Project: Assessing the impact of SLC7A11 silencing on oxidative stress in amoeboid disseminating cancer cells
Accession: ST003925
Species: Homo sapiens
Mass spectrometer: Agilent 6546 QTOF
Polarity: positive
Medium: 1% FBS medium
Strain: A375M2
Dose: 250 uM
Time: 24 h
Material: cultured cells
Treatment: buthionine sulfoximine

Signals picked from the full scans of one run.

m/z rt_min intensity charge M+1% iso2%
137.070 3.40 9.4e5 1 8 1
162.112 3.40 7.3e5 1 9 1
103.038 3.40 1.3e5 1 5 1
102.091 3.40 9.0e4 1 9 -
332.094 3.48 9.5e4 1 15 2
354.076 3.48 5.4e4 1 13 4
258.109 3.50 2.9e5 1 9 2
184.073 3.50 1.2e5 1 6 8
124.999 3.50 6.0e4 1 3 -
652.050 3.50 5.1e4 1 18 -
630.068 3.50 4.5e4 1 20 5
426.990 3.51 3.4e4 1 16 5
122.071 3.56 1.9e5 1 8 -
144.047 3.56 7.1e4 1 7 6
132.076 3.60 8.5e5 1 5 -
114.066 3.60 4.3e4 - - -
573.947 3.60 3.5e4 1 12 -
529.983 3.61 2.2e5 1 14 4
551.965 3.61 9.5e4 1 14 4
545.949 3.61 3.9e4 1 15 16
508.001 3.63 2.2e5 1 16 4
146.117 3.63 3.6e4 1 11 -
664.114 3.65 2.9e5 1 26 6
136.061 3.65 1.5e5 1 6 -
428.035 3.65 1.3e5 1 12 4
112.050 3.65 7.4e4 - - -
348.069 3.65 5.7e4 1 12 -
450.017 3.65 4.7e4 1 16 -
123.055 3.66 7.5e4 1 7 -
686.095 3.66 6.7e4 1 31 7
272.159 3.66 6.6e4 1 15 -
542.066 3.66 4.5e4 1 18 -
564.048 3.66 4.1e4 1 18 6
523.996 3.66 3.4e4 1 17 -
396.259 3.68 1.5e6 1 22 3
271.212 3.68 4.7e5 1 17 2
197.128 3.68 2.7e5 1 12 1
254.185 3.68 1.9e5 1 16 -
328.269 3.68 1.2e5 1 21 2
112.112 3.68 5.3e4 1 10 -
484.275 3.68 5.1e4 1 31 5
183.112 3.68 4.6e4 1 15 -
200.138 3.68 4.2e4 1 10 -
155.081 3.68 4.1e4 1 9 -
453.317 3.70 1.5e5 1 27 4
340.269 3.70 3.7e4 1 24 -
204.122 3.85 2.4e5 1 12 1
236.899 4.03 4.0e4 - - -
118.086 4.57 7.9e4 1 5 -
281.124 4.57 3.8e4 1 12 -
195.112 4.57 3.6e4 - - -
198.037 4.58 1.2e5 1 9 -
220.934 4.58 5.5e4 - - -
389.965 4.58 4.4e4 1 8 -
272.160 4.60 3.6e5 1 16 2
209.128 4.60 2.1e5 1 14 2
204.122 4.60 5.8e4 1 10 -
169.097 4.62 3.7e4 1 8 -
218.939 4.63 3.8e4 - - -
396.259 4.65 6.7e4 1 28 6
330.928 4.68 5.5e4 1 9 -
104.052 4.68 4.2e4 - - -
133.031 4.70 6.3e4 1 8 7
150.057 4.70 3.4e4 1 7 -
123.055 4.88 7.6e4 1 11 -
118.920 4.97 7.3e4 - - -
169.097 5.13 3.8e4 - - -
464.979 5.20 3.7e4 - - -
251.069 5.22 9.4e4 - - -
396.259 5.22 7.0e4 1 24 -
295.032 5.23 4.5e4 - - -
289.015 5.25 7.2e4 1 14 8
273.051 5.27 9.9e4 - - -
198.952 5.28 6.6e4 1 3 3
283.212 5.43 4.3e4 1 22 -
390.881 5.58 6.3e4 - - -
155.081 5.67 8.5e5 1 9 -
126.055 5.67 3.1e5 1 8 -
223.068 5.67 1.4e5 1 12 2
201.086 5.68 1.0e5 1 11 -
113.071 5.70 9.2e4 1 7 -
130.049 6.03 3.8e4 - - -
171.112 6.27 5.2e4 - - -
273.050 6.30 5.6e4 1 15 -
251.069 6.32 5.3e4 1 13 -
289.016 6.33 5.0e4 - - -
272.159 6.48 5.0e4 1 15 -
170.080 6.62 4.6e4 - - -
152.070 6.65 1.4e5 - - -
134.060 6.67 5.2e4 - - -
155.081 6.73 4.1e5 1 9 -
223.068 6.75 6.0e4 1 9 -
201.086 6.75 4.6e4 1 12 -
113.070 6.77 4.6e4 1 8 -
231.097 6.88 5.0e4 1 12 -
253.079 6.92 6.3e4 1 14 -
185.091 6.93 2.2e5 1 10 2
214.917 6.97 1.5e5 - - -
196.907 7.05 1.1e5 - - -
158.960 7.20 8.7e4 - - -
176.971 7.23 7.9e4 - - -
300.166 7.35 9.4e5 1 14 2
136.075 7.35 6.3e5 1 9 -
223.110 7.35 5.2e5 1 10 6
396.259 7.35 4.9e5 1 24 4
102.054 7.35 4.3e5 - - -
123.044 7.35 3.6e5 1 9 -
339.202 7.35 3.2e5 1 20 -
185.091 7.35 3.1e5 1 9 -
169.097 7.35 2.9e5 1 10 -
283.212 7.35 2.6e5 1 20 -
122.063 7.35 2.3e5 1 7 5
165.054 7.35 1.9e5 1 11 -
197.128 7.35 1.8e5 1 13 -
524.190 7.35 1.7e5 1 27 9
348.121 7.35 1.7e5 1 15 6
119.049 7.35 1.5e5 1 9 -
182.081 7.35 1.3e5 1 10 -
344.058 7.35 1.1e5 1 14 -
136.061 7.35 1.0e5 1 9 -
254.185 7.35 1.0e5 - - -
195.112 7.35 9.9e4 1 12 -
104.016 7.35 9.6e4 - - -
150.021 7.35 9.2e4 - - -
147.043 7.35 7.9e4 1 13 -
664.114 7.35 7.4e4 1 30 -
155.081 7.35 6.6e4 - - -
231.097 7.35 6.1e4 1 12 -
109.063 7.35 6.1e4 - - -
110.071 7.35 4.6e4 - - -
271.212 7.35 4.4e4 - - -
202.179 7.35 4.4e4 1 15 -
121.064 7.35 4.3e4 - - -
322.076 7.35 4.1e4 1 14 -
255.097 7.37 1.6e6 1 13 2
272.123 7.37 1.5e6 1 13 2
281.124 7.37 9.0e5 1 15 2
465.317 7.37 8.1e5 1 26 4
130.049 7.37 6.0e5 1 7 1
126.055 7.37 5.0e5 1 7 -
235.118 7.37 4.3e5 1 13 -
110.060 7.37 1.0e5 1 7 -
143.081 7.37 6.2e4 1 9 -
128.070 7.37 4.9e4 1 10 -
252.170 7.37 4.7e4 1 17 -
209.091 7.38 2.0e6 1 11 2
453.317 7.38 7.4e5 1 25 4
226.118 7.38 6.6e5 1 11 1
181.097 7.38 3.4e5 1 11 -
156.065 7.38 2.6e5 1 9 1
227.102 7.38 9.6e4 1 13 -
581.186 7.38 4.5e4 1 28 -
294.105 7.40 1.7e6 1 13 2
565.220 7.40 6.6e4 1 33 9
486.033 7.40 5.7e4 1 17 -
326.131 7.42 1.0e5 1 17 -
304.149 7.42 7.1e4 1 16 -
316.087 7.42 4.8e4 1 13 -
328.197 7.43 3.5e4 - - -
211.107 7.45 1.8e5 1 13 -
257.112 7.45 9.4e4 1 15 3
279.094 7.45 9.1e4 - - -
295.139 7.47 9.4e4 1 18 3
346.011 7.48 7.1e4 1 10 -
132.101 7.50 1.9e5 1 7 -
220.934 7.50 4.1e4 - - -
316.112 7.50 3.4e4 1 30 -
256.165 7.53 3.6e4 1 14 -
165.030 7.55 9.4e4 1 7 -
267.094 7.57 1.1e6 1 12 2
327.115 7.57 8.9e4 1 15 -
326.131 7.57 4.3e4 1 31 -
305.133 7.57 4.1e4 1 16 -
199.071 7.57 3.4e4 - - -
289.076 7.58 7.1e4 1 12 -
109.004 7.58 4.6e4 - - -
199.107 7.60 2.2e6 1 10 1
245.112 7.60 7.0e5 1 12 2
100.075 7.60 4.5e5 1 6 -
299.120 7.60 3.7e5 1 15 3
171.112 7.60 2.8e5 1 10 -
204.039 7.60 1.2e5 1 8 -
277.138 7.60 8.6e4 1 13 -
459.022 7.60 7.2e4 1 16 4
157.097 7.60 4.9e4 1 11 -
217.117 7.60 4.0e4 1 11 -
181.096 7.62 1.1e6 1 10 1
183.112 7.62 8.7e4 1 16 -
128.070 7.62 7.4e4 1 9 -
218.138 7.62 6.8e4 1 15 -
295.125 7.63 7.3e4 1 14 -
198.952 7.63 6.9e4 - - -
143.081 7.63 4.9e4 1 10 -
269.056 7.63 3.8e4 1 13 7
227.102 7.65 8.2e5 1 12 1
126.054 7.65 4.1e5 1 7 -
247.074 7.65 3.3e5 1 11 5
230.047 7.65 3.1e5 1 12 5
201.068 7.65 1.9e5 1 13 6
158.026 7.65 1.2e5 1 9 6
184.042 7.65 6.2e4 1 11 -
202.052 7.65 5.6e4 1 13 23
212.037 7.65 5.2e4 - - -
195.112 7.67 4.0e6 1 12 1
263.099 7.67 2.8e6 1 13 2
241.117 7.67 1.1e6 1 13 2
209.091 7.67 9.6e5 1 11 1
255.097 7.67 6.8e5 1 12 2
273.107 7.67 5.1e5 1 13 2
295.089 7.67 4.7e5 1 14 3
130.049 7.67 1.9e5 1 6 -
156.065 7.67 1.4e5 1 9 -
503.209 7.67 1.1e5 1 29 6
487.017 7.67 6.8e4 1 17 4
167.081 7.67 5.2e4 1 12 -
583.154 7.67 3.7e4 1 26 -
317.071 7.67 3.6e4 - - -
213.122 7.67 3.5e4 1 14 -
110.060 7.70 7.5e4 1 10 -
396.259 7.72 3.1e6 1 24 3
197.128 7.72 5.1e5 1 12 1
200.139 7.72 6.6e4 - - -
254.185 7.72 4.3e4 - - -
253.115 7.75 9.9e4 1 14 -
330.128 7.75 4.6e4 1 14 -
325.186 7.77 6.7e4 1 21 -
269.055 7.77 4.0e4 - - -
230.047 7.78 3.4e5 1 14 4
247.074 7.78 2.4e5 1 13 6
201.068 7.78 1.7e5 1 10 -
158.026 7.78 1.0e5 1 10 -
322.136 7.78 7.0e4 1 15 -
212.037 7.78 6.3e4 1 13 6
113.005 7.78 5.0e4 1 5 -
286.175 7.78 4.8e4 1 17 -
202.052 7.78 4.0e4 - - -
327.115 7.80 9.5e4 1 15 -
313.081 7.80 5.4e4 1 15 -
294.105 7.80 3.6e4 - - -
295.089 7.82 1.3e6 1 13 2
227.102 7.82 9.0e5 1 12 2
209.091 7.82 8.9e5 1 11 -
273.107 7.82 5.0e5 1 14 -
255.097 7.82 3.6e5 1 14 -
181.096 7.82 2.4e5 1 12 -
487.017 7.82 6.7e4 1 15 -
299.120 7.82 5.4e4 1 17 -
143.081 7.82 4.4e4 - - -
277.078 7.82 4.1e4 - - -
317.070 7.82 3.7e4 1 15 -
311.054 7.82 3.5e4 - - -
408.259 7.83 1.2e6 1 24 4
240.170 7.83 7.6e4 1 11 -
169.096 7.83 5.9e4 1 10 -
397.207 7.85 2.9e5 1 23 4
209.127 7.85 8.9e4 - - -
419.188 7.85 4.7e4 1 27 -
295.125 7.87 1.3e5 1 15 4
273.143 7.87 5.3e4 1 14 -
200.091 7.88 5.8e4 1 12 -
103.955 7.90 4.3e4 - - -
183.112 7.90 4.1e4 1 12 -
379.232 7.92 4.2e4 1 20 -
396.259 7.93 1.5e6 1 23 4
257.056 7.93 1.2e6 1 11 5
491.122 7.93 1.4e5 1 21 11
235.074 7.93 1.4e5 1 10 5
190.016 7.93 1.1e5 1 9 6
325.186 7.93 6.5e4 1 21 -
110.023 7.93 6.2e4 1 7 -
273.029 7.93 4.0e4 1 11 10
158.960 7.97 7.7e4 - - -
302.195 7.97 6.9e4 1 16 -
264.144 7.97 4.0e4 1 14 -
485.356 7.98 7.3e4 1 31 6
390.880 7.98 4.7e4 - - -
196.907 8.00 1.0e5 - - -
578.364 8.03 1.6e6 1 31 7
468.280 8.03 5.9e4 1 26 -
195.112 8.05 2.1e6 1 11 1
241.117 8.05 7.1e5 1 12 2
263.099 8.05 4.1e5 1 13 2
254.185 8.05 7.7e4 1 16 -
313.222 8.05 5.8e4 1 15 -
213.122 8.05 4.5e4 1 13 -
198.073 8.05 4.0e4 1 8 -
217.104 8.07 9.4e5 1 10 1
166.086 8.12 3.5e5 1 11 -
105.069 8.12 6.3e4 1 10 -
379.996 8.12 5.3e4 1 13 -
188.067 8.12 3.6e4 - - -
120.080 8.13 6.9e6 1 10 -
103.054 8.13 1.7e6 1 9 1
107.049 8.13 3.9e5 1 9 -
105.044 8.13 2.7e5 1 7 -
131.048 8.13 1.5e5 1 12 -
119.072 8.13 7.3e4 - - -
102.046 8.13 5.5e4 - - -
149.059 8.13 5.3e4 1 11 -
118.065 8.13 5.1e4 - - -
121.064 8.13 4.6e4 1 10 -
121.091 8.13 3.9e4 - - -
200.091 8.15 5.2e4 1 10 -
273.143 8.15 4.3e4 - - -
453.317 8.17 1.0e6 1 26 4
254.185 8.17 1.1e5 1 15 -
197.127 8.17 5.1e4 1 15 -
295.125 8.17 4.1e4 - - -
242.099 8.20 3.6e6 1 11 2
461.209 8.20 3.8e5 1 23 4
220.117 8.20 3.4e5 1 10 2
202.106 8.20 1.2e5 1 10 -
184.096 8.20 9.1e4 1 10 -
264.081 8.20 6.8e4 1 12 -
434.027 8.20 6.8e4 1 11 -
258.064 8.20 6.4e4 - - -
477.173 8.20 3.9e4 - - -
485.356 8.23 6.5e4 1 27 -
465.317 8.30 8.8e5 1 25 4
252.170 8.30 6.0e4 1 19 -
477.316 8.32 2.2e5 1 29 5
302.195 8.32 2.0e5 1 20 3
201.068 8.32 1.0e5 - - -
295.128 8.35 1.4e5 1 15 2
384.771 8.37 5.8e4 2 42 -
202.016 8.38 4.2e4 1 10 -
269.056 8.40 9.7e4 1 12 7
433.137 8.42 1.8e6 1 19 5
455.119 8.42 3.3e5 1 18 7
304.095 8.42 2.2e5 1 15 5
358.105 8.42 1.2e5 1 16 7
277.078 8.42 7.6e4 1 14 -
287.068 8.42 5.7e4 1 15 6
158.026 8.42 5.0e4 1 9 -
647.047 8.42 4.7e4 1 21 9
258.169 8.47 6.7e4 1 13 -
346.221 8.48 5.6e4 1 19 -
261.130 8.50 1.4e6 1 12 2
585.372 8.50 4.4e4 1 39 9
384.770 8.53 6.9e4 2 54 -
232.153 8.53 4.0e4 - - -
295.139 8.53 3.4e4 1 17 -
136.061 8.55 1.0e5 1 8 -
298.095 8.55 7.5e4 1 14 8
118.920 8.55 6.7e4 - - -
214.917 8.62 1.5e5 - - -
275.109 8.62 5.4e4 1 13 -
176.970 8.67 6.7e4 - - -
232.153 8.68 5.2e5 1 13 2
173.080 8.68 6.3e4 1 12 -
360.200 8.68 5.9e4 1 25 -
585.372 8.73 9.3e4 1 29 9
823.591 8.73 4.4e4 2 54 -
706.224 8.73 3.8e4 - - -
706.081 8.75 3.7e4 - - -
155.081 8.77 3.8e4 1 10 -
249.156 8.78 4.7e4 1 14 -
434.778 8.82 4.0e4 2 51 -
521.306 8.83 6.1e5 1 28 6
408.168 8.83 2.1e5 1 21 -
197.128 8.83 5.4e4 1 15 -
236.899 8.83 3.8e4 - - -
305.156 8.85 7.1e5 1 14 3
283.174 8.85 3.4e4 - - -
188.070 8.93 6.6e5 1 11 1
127.058 8.93 1.9e5 1 9 -
205.096 8.93 1.6e5 1 14 -
146.059 8.93 1.4e5 1 12 -
158.080 8.93 1.2e5 - - -
118.064 8.93 9.1e4 1 10 -
144.080 8.93 8.6e4 1 12 -
159.091 8.93 6.3e4 1 10 -
143.072 8.93 5.8e4 - - -
132.080 8.93 5.4e4 1 12 -
115.054 8.93 5.0e4 - - -
117.057 8.93 4.0e4 - - -
170.059 8.93 4.0e4 - - -
249.060 8.93 3.6e4 1 10 -
371.990 8.95 2.3e5 1 12 3
356.013 8.95 6.3e4 1 21 -
353.980 8.95 4.5e4 1 11 -
180.062 8.97 8.4e6 1 9 1
177.054 8.97 2.2e5 2 18 -
196.027 8.97 1.9e5 1 9 -
337.135 8.97 4.2e4 1 18 -
529.063 8.97 3.9e4 1 20 6
547.953 8.97 3.6e4 1 17 7
126.054 8.98 2.7e6 - - -
113.023 8.98 1.6e6 1 6 1
124.990 8.98 1.0e5 - - -
406.170 8.98 7.9e4 1 25 -
112.039 8.98 6.4e4 - - -
242.032 9.00 2.6e5 1 11 -
226.055 9.00 1.3e5 1 21 18
399.106 9.00 9.9e4 - - -
284.009 9.00 3.6e4 2 18 -
393.972 9.02 8.3e4 1 14 4
316.210 9.03 1.1e5 1 19 -
197.128 9.12 3.5e6 1 11 1
243.133 9.12 3.4e5 1 15 2
